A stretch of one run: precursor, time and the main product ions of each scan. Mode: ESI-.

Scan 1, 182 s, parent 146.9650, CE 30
58.0000 3
61.9872 100
64.9847 3
65.0378 3
92.0661 3
126.9018 3
135.9209 2
139.1121 3
146.9646 3

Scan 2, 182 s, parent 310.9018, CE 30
232.9244 2
274.8807 100
292.8913 59

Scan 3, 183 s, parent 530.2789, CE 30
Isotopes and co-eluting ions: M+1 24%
52.9518 1
74.9616 1
226.8975 1
256.9182 1
461.4271 1
530.2792 100

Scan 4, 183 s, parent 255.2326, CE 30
96.9590 2
99.0077 3
115.0026 7
154.9464 8
172.9571 9
175.0240 89
255.2328 100

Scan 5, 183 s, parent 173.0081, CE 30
154.9465 100

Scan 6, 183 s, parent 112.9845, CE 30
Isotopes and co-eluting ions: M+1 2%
68.9947 100
112.9846 8

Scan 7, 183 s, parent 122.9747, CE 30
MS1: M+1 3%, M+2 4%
59.0126 1
64.9691 3
79.9103 2
79.9563 65
94.9798 59
122.9747 100

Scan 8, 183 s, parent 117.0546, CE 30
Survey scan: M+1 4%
59.0127 16
71.0491 75
73.0284 8
99.9247 65
117.0547 100

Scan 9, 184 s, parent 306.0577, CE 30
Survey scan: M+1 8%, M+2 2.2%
61.9872 100

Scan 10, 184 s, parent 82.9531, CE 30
66.9581 3
82.9530 100

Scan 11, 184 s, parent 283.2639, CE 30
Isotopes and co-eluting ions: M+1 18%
282.9539 1
283.1107 2
283.2640 100

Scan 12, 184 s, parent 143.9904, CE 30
56.9000 8
61.9872 100
95.8935 8

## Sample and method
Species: Mus musculus
Acquired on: Thermo Q Exactive HF-X Orbitrap
Material: Liver
Treatment: fasting 18 h
Extract: acetonitrile/methanol/water 4/4/2
Method: HILIC negative mode
Genotype: hepatic Pptc7 knockout
Sample: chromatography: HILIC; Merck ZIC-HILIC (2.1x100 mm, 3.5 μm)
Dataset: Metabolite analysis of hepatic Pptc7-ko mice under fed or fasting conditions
